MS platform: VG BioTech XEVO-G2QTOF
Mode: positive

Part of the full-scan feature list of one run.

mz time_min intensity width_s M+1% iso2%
151.036 2.40 1.7e2 4 - -
113.060 2.40 1.7e2 2 - -
175.060 2.40 1.4e2 2 - -
373.116 2.41 1.6e2 4 - -
130.008 2.41 1.5e2 13 - -
184.098 2.42 2.7e2 2 - -
217.098 2.42 2.1e2 6 - -
258.074 2.42 2.0e2 3 - -
110.023 2.42 1.7e2 4 - -
307.088 2.42 1.2e2 5 - -
130.004 2.43 2.1e2 2 - -
266.124 2.43 1.4e2 2 - -
355.104 2.44 3.1e2 4 - -
235.112 2.44 1.4e2 2 - -
158.082 2.45 2.9e2 6 - -
199.987 2.45 1.2e2 5 - -
132.103 2.45 1.1e2 6 - -
157.049 2.45 1.5e2 4 - -
283.167 2.46 3.5e2 3 - -
199.984 2.46 1.7e2 6 - -
242.984 2.46 1.6e2 9 - -
605.238 2.47 2.7e2 5 - -
182.982 2.47 2.0e2 9 - -
233.148 2.47 1.7e2 4 - -
102.013 2.47 1.3e2 8 - -
169.978 2.50 3.8e2 13 - -
112.021 2.50 1.2e2 4 - -
154.968 2.50 1.2e2 4 - -
130.048 2.50 1.8e2 5 - -
89.508 2.50 1.2e2 10 - -
660.163 2.51 1.4e2 5 - -
219.047 2.51 4.1e2 2 - -
182.986 2.51 3.0e2 5 - -
154.992 2.51 1.6e2 7 - -
159.031 2.51 1.4e2 5 - -
148.059 2.51 1.3e2 6 - -
218.119 2.52 2.2e2 3 - -
355.092 2.52 1.1e2 5 - -
147.043 2.53 2.7e2 5 - -
130.012 2.53 1.2e2 3 - -
692.150 2.53 1.9e2 1 - -
261.085 2.53 1.4e2 2 - -
138.999 2.53 1.4e2 2 - -
113.963 2.54 1.7e2 8 - -
660.189 2.54 1.3e2 2 - -
954.333 2.55 1.7e2 4 - -
148.063 2.55 1.7e2 1 - -
531.129 2.55 2.5e2 2 - -
153.054 2.55 2.4e2 3 - -
154.989 2.55 1.8e2 1 - -
143.040 2.55 1.8e2 8 - -
159.960 2.55 1.2e2 3 - -
111.022 2.56 2.8e2 2 - -
195.066 2.56 2.7e2 3 - -
169.089 2.56 1.4e2 3 - -
139.037 2.57 3.9e2 1 - -
156.962 2.57 1.2e2 3 - -
484.200 2.57 2.9e2 2 - -
658.168 2.57 1.9e2 2 - -
454.197 2.57 1.8e2 1 - -
137.059 2.57 1.4e2 3 - -
159.964 2.57 1.3e2 2 - -
531.140 2.57 1.2e2 3 - -
135.101 2.58 1.7e2 1 - -
199.989 2.58 1.7e2 3 - -
169.972 2.58 2.9e2 1 - -
177.055 2.58 2.6e2 2 - -
130.009 2.58 2.4e2 4 - -
646.267 2.58 1.4e2 2 - -
102.034 2.58 1.3e2 3 - -
984.361 2.58 2.4e2 1 49 -
121.027 2.58 1.6e2 2 - -
139.040 2.59 2.6e2 3 - -
143.037 2.59 1.3e2 2 - -
171.993 2.59 2.6e2 7 - -
96.959 2.59 1.3e2 4 - -
130.055 2.60 1.5e2 2 - -
308.098 2.60 1.2e2 4 - -
146.118 2.60 3.2e2 2 - -
484.190 2.60 2.6e2 1 - -
186.956 2.61 3.5e2 10 - -
112.017 2.61 1.8e2 8 - -
129.021 2.61 1.5e2 1 - -
792.306 2.61 1.9e2 2 - -
792.294 2.62 2.4e2 3 - -
168.066 2.62 2.2e2 3 - -
184.984 2.62 1.4e2 4 - -
147.930 2.62 1.2e2 5 - -
149.930 2.62 1.2e2 2 - -
207.066 2.62 2.0e2 1 - -
322.152 2.62 1.2e2 1 - -
158.000 2.62 3.8e2 5 - -
130.051 2.62 2.4e2 4 - -
147.027 2.62 1.4e2 7 - -
153.093 2.62 1.3e2 3 - -
251.143 2.63 4.0e2 6 - -
692.174 2.63 1.7e2 5 - -
484.203 2.63 2.8e2 5 - -
646.257 2.63 2.2e2 6 - -
102.014 2.63 1.6e2 5 - -
110.020 2.65 3.8e2 7 - -
137.060 2.65 2.7e2 4 - -
229.155 2.65 2.6e2 7 - -
148.061 2.65 1.7e2 7 - -
142.084 2.65 1.4e2 5 - -
188.960 2.65 1.3e2 4 - -
242.136 2.67 3.2e2 3 - -
356.103 2.67 3.2e2 4 25 -
157.011 2.67 1.4e2 4 - -
747.158 2.68 3.7e2 4 - -
499.121 2.68 3.4e2 4 - -
723.177 2.68 3.3e2 3 33 -
745.134 2.68 1.4e2 5 - -
708.177 2.69 3.1e2 6 - -
323.055 2.69 2.9e2 4 - -
736.161 2.69 1.9e2 3 - -
705.152 2.70 3.8e2 3 - -
248.130 2.70 3.1e2 3 - -
708.202 2.70 2.3e2 4 - -
762.116 2.70 1.7e2 4 - -
127.075 2.70 1.3e2 11 - -
235.143 2.71 3.8e2 4 - -
153.089 2.71 1.5e2 5 - -
165.054 2.72 2.7e2 4 - -
147.044 2.72 2.1e2 4 - -
147.929 2.73 1.2e2 6 - -
113.967 2.73 1.2e2 7 - -
169.050 2.74 3.6e2 3 - -
287.118 2.74 3.2e2 6 - -
307.172 2.74 3.0e2 5 - -
251.140 2.74 2.1e2 5 - -
727.224 2.74 1.7e2 5 - -
102.011 2.74 1.5e2 3 - -
169.086 2.74 1.3e2 3 - -
448.202 2.75 3.4e2 4 - -
748.159 2.75 1.7e2 2 - -
308.091 2.75 1.6e2 11 - -
706.159 2.75 1.2e2 4 - -
747.173 2.75 3.4e2 2 - -
202.949 2.75 2.7e2 3 - -
89.506 2.75 1.4e2 7 - -
394.592 2.75 1.3e2 3 - -
661.161 2.76 3.8e2 10 - -
518.134 2.76 1.6e2 9 - -
171.997 2.76 1.4e2 9 - -
308.173 2.76 1.2e2 4 - -
166.087 2.76 1.2e2 2 - -
273.060 2.77 4.2e2 6 - -
748.145 2.77 2.8e2 3 - -
402.576 2.80 2.6e2 5 - -
274.105 2.80 1.2e2 13 - -
209.094 2.81 3.4e2 3 - -
676.170 2.81 3.0e2 8 - -
156.967 2.81 1.8e2 9 - -
102.014 2.81 1.5e2 4 - -
139.000 2.81 1.1e2 5 - -
209.087 2.82 2.3e2 2 - -
144.085 2.82 1.8e2 3 - -
184.988 2.82 1.6e2 5 - -
341.090 2.84 2.4e2 3 - -
141.959 2.84 2.3e2 6 - -
295.073 2.84 1.5e2 7 - -
202.952 2.85 2.8e2 15 - -
519.148 2.85 1.2e2 5 - -
339.053 2.85 1.1e2 9 - -
516.128 2.86 3.0e2 8 - -
469.114 2.86 1.7e2 8 - -
153.127 2.86 1.6e2 2 - -
726.220 2.87 3.9e2 6 - -
174.089 2.87 2.6e2 6 - -
130.063 2.87 2.3e2 7 - -
724.210 2.87 2.2e2 8 - -
344.116 2.87 2.0e2 6 - -
172.075 2.87 1.4e2 4 - -
337.090 2.87 1.4e2 6 - -
721.183 2.87 1.2e2 4 - -
659.146 2.88 3.8e2 3 - -
169.980 2.88 3.0e2 6 - -
723.180 2.88 3.0e2 8 - -
402.575 2.88 2.8e2 5 - -
177.056 2.88 2.8e2 7 - -
1418.388 2.88 2.2e2 3 - -
745.131 2.88 2.0e2 6 - -
735.662 2.88 1.9e2 4 123 -
499.130 2.88 1.8e2 4 - -
762.108 2.88 1.5e2 11 - -
341.067 2.89 2.5e2 7 - -
499.120 2.89 2.2e2 6 - -
748.154 2.89 1.9e2 5 - -
151.074 2.89 1.6e2 6 - -
677.161 2.89 1.4e2 7 - -
164.038 2.89 1.2e2 7 - -
804.134 2.89 1.1e2 13 - -
447.107 2.90 4.2e2 7 - -
141.956 2.90 3.7e2 7 - -
177.052 2.90 2.9e2 4 - -
693.203 2.90 2.7e2 6 - -
130.970 2.90 2.2e2 5 - -
531.119 2.90 1.9e2 6 - -
712.194 2.90 1.4e2 6 - -
177.062 2.90 1.1e2 6 - -
723.209 2.93 1.6e2 5 - -
153.091 2.93 1.2e2 7 - -
488.124 2.93 1.2e2 6 - -
281.110 2.94 1.2e2 6 - -
629.162 2.95 3.9e2 3 - -
774.211 2.95 3.0e2 6 - -
721.165 2.95 1.9e2 9 - -
102.011 2.95 1.6e2 7 - -
98.985 2.95 1.1e2 6 - -
169.085 2.96 2.2e2 3 - -
308.087 2.96 2.2e2 5 - -
129.021 2.96 1.2e2 5 - -
165.090 2.96 1.6e2 2 - -
337.092 2.97 2.7e2 2 - -
774.220 2.97 2.6e2 2 - -
691.203 2.97 2.1e2 3 - -
305.070 2.97 1.5e2 4 - -
354.085 2.98 2.6e2 4 - -
356.108 2.98 2.1e2 2 - -
127.073 2.98 1.4e2 9 - -
113.964 2.98 1.3e2 4 - -
169.977 2.98 3.5e2 2 - -
467.118 2.98 1.5e2 4 - -
515.128 2.99 3.7e2 2 - -
154.991 2.99 2.8e2 5 - -
180.102 2.99 2.3e2 2 - -
577.167 2.99 1.5e2 3 - -
147.042 2.99 1.5e2 2 - -
205.123 2.99 1.2e2 3 - -
129.017 2.99 1.5e2 3 - -
577.152 3.00 2.3e2 3 - -
674.148 3.00 2.4e2 6 - -
614.181 3.00 1.8e2 2 - -
199.987 3.00 1.5e2 11 - -
182.985 3.01 2.2e2 4 - -
594.251 3.01 1.5e2 2 - -
692.162 3.01 2.3e2 2 - -
112.017 3.01 2.1e2 4 - -
149.071 3.02 3.2e2 2 - -
515.118 3.02 2.9e2 2 - -
147.930 3.02 1.5e2 15 - -
111.021 3.02 3.8e2 4 - -
171.993 3.02 3.2e2 4 - -
365.137 3.02 3.1e2 2 - -
661.171 3.02 2.3e2 3 - -
347.125 3.02 1.8e2 3 - -
89.504 3.02 1.5e2 4 - -
186.954 3.02 2.5e2 1 - -
705.174 3.02 1.6e2 2 - -
89.507 3.02 1.4e2 3 - -
236.074 3.02 1.1e2 4 - -
627.165 3.03 3.6e2 2 - -
141.959 3.03 2.4e2 8 - -
169.980 3.03 2.3e2 2 - -
265.158 3.03 2.0e2 6 - -
128.950 3.03 3.5e2 6 - -
710.195 3.03 2.5e2 6 - -
658.173 3.03 2.2e2 12 - -
130.158 3.04 3.5e2 5 - -
130.008 3.04 2.1e2 1 - -
517.129 3.04 1.9e2 10 - -
308.094 3.04 1.1e2 5 - -
149.077 3.05 2.9e2 4 - -
454.027 3.05 1.5e2 12 - -
102.013 3.05 1.4e2 6 - -
499.118 3.08 3.8e2 6 - -
708.206 3.08 1.7e2 6 - -
707.170 3.10 4.1e2 7 - -
763.125 3.10 3.7e2 5 - -
601.078 3.10 3.4e2 5 - -
1115.199 3.10 3.4e2 5 - -
270.005 3.10 3.2e2 4 - -
157.049 3.10 2.0e2 5 - -
246.039 3.10 1.9e2 6 - -
382.065 3.10 1.6e2 6 - -
747.174 3.10 1.5e2 5 - -
129.054 3.10 1.3e2 11 - -
551.125 3.11 3.7e2 8 - -
377.089 3.11 3.6e2 6 - -
193.070 3.11 1.8e2 5 - -
603.094 3.11 1.3e2 5 - -
374.077 3.13 3.4e2 2 - -
461.224 3.13 2.9e2 5 - -
148.060 3.13 2.7e2 7 - -
295.132 3.13 2.6e2 6 - -
747.158 3.13 2.1e2 9 - -
600.083 3.13 1.8e2 6 - -
852.099 3.13 1.2e2 8 - -
307.079 3.13 1.2e2 3 - -
762.098 3.14 4.1e2 5 48 -
270.003 3.14 2.8e2 2 - -
171.099 3.14 2.6e2 6 - -
139.039 3.14 1.7e2 7 - -
597.184 3.15 3.6e2 4 - -
130.047 3.15 2.0e2 12 - -
154.987 3.15 1.9e2 6 - -
709.171 3.15 1.7e2 10 - -
288.013 3.15 1.6e2 6 - -
659.151 3.15 1.2e2 5 - -
130.964 3.16 2.1e2 3 - -
498.005 3.16 2.0e2 5 - -
1114.172 3.16 1.7e2 8 - -
710.206 3.17 3.6e2 4 - -
757.219 3.17 2.8e2 5 - -
449.046 3.17 1.9e2 5 - -
674.148 3.17 1.2e2 5 - -
133.064 3.18 1.6e2 4 - -
535.146 3.18 1.5e2 5 - -
130.005 3.18 1.2e2 8 - -
707.183 3.22 2.5e2 9 - -
139.039 3.22 2.2e2 2 - -
515.125 3.22 1.3e2 4 - -
128.949 3.22 2.4e2 4 - -
472.243 3.22 1.9e2 9 - -
89.504 3.22 1.6e2 5 - -
641.159 3.22 1.2e2 2 - -
474.175 3.23 2.1e2 2 - -
186.955 3.24 3.5e2 8 - -
225.150 3.24 2.9e2 5 - -
366.162 3.24 2.2e2 2 - -
169.977 3.25 3.5e2 9 - -
202.951 3.25 2.7e2 15 - -
130.050 3.25 1.9e2 3 - -
210.145 3.25 1.8e2 4 - -
102.012 3.25 1.4e2 8 - -
485.198 3.25 1.2e2 2 - -
694.269 3.25 3.0e2 5 - -
182.984 3.26 3.5e2 4 - -
420.180 3.26 3.4e2 3 - -
128.951 3.26 2.8e2 5 - -
660.164 3.26 2.8e2 2 - -
245.186 3.26 2.5e2 4 - -
141.958 3.26 2.1e2 9 - -
167.107 3.26 1.3e2 3 - -
186.956 3.27 2.9e2 3 - -
127.075 3.27 2.7e2 5 - -
200.128 3.27 2.2e2 3 - -
158.008 3.27 2.1e2 3 - -
147.935 3.27 1.4e2 4 - -
517.125 3.27 1.1e2 4 - -
171.992 3.28 3.6e2 3 - -
130.009 3.28 2.8e2 2 - -
517.144 3.29 2.0e2 3 - -
515.129 3.29 1.9e2 2 - -
353.094 3.29 1.9e2 5 - -
395.069 3.29 1.7e2 4 - -
113.966 3.29 1.3e2 3 - -
694.257 3.29 1.3e2 3 - -
461.141 3.30 3.1e2 3 - -
182.980 3.30 1.5e2 2 - -
478.152 3.31 3.6e2 3 - -
182.081 3.31 2.1e2 2 - -
143.041 3.31 1.8e2 2 - -
595.179 3.31 1.8e2 2 - -
595.165 3.32 4.2e2 4 - -
424.188 3.32 2.3e2 2 - -
151.035 3.32 1.3e2 6 - -
148.061 3.32 1.2e2 4 - -
147.045 3.33 2.5e2 4 - -
710.191 3.33 1.3e2 4 - -
128.953 3.36 2.7e2 5 - -
534.181 3.36 2.1e2 11 - -
154.990 3.36 2.0e2 6 - -
199.987 3.37 1.9e2 10 - -
515.115 3.37 2.0e2 8 - -
709.174 3.37 1.7e2 3 - -
374.076 3.37 1.5e2 6 - -
130.050 3.37 1.3e2 3 - -
157.050 3.40 4.0e2 6 - -
209.152 3.40 3.7e2 6 - -
707.176 3.40 3.5e2 7 - -
534.206 3.40 3.0e2 8 - -
139.040 3.40 2.9e2 8 - -
167.107 3.40 2.4e2 6 - -
1116.205 3.40 2.4e2 4 - -
377.084 3.40 1.9e2 4 - -
1114.208 3.40 1.7e2 3 - -
450.034 3.40 1.6e2 5 - -
543.642 3.40 1.6e2 5 - -
727.150 3.40 1.5e2 3 - -
733.164 3.40 1.3e2 4 - -
409.029 3.40 1.3e2 5 - -
450.050 3.41 3.6e2 5 - -
129.056 3.41 3.1e2 4 - -
175.059 3.41 2.6e2 6 - -
560.609 3.41 1.6e2 3 - -
425.071 3.41 1.6e2 4 - -
409.015 3.41 1.4e2 4 - -
375.065 3.41 1.1e2 7 - -
288.020 3.42 3.0e2 4 - -
135.042 3.42 1.3e2 5 - -
760.087 3.44 3.3e2 3 - -
130.963 3.44 2.1e2 4 - -
371.094 3.44 1.4e2 3 - -
177.055 3.46 3.5e2 3 - -
175.072 3.46 2.8e2 2 - -
171.992 3.46 2.8e2 3 - -
721.201 3.46 2.3e2 6 - -
611.160 3.47 3.9e2 4 - -
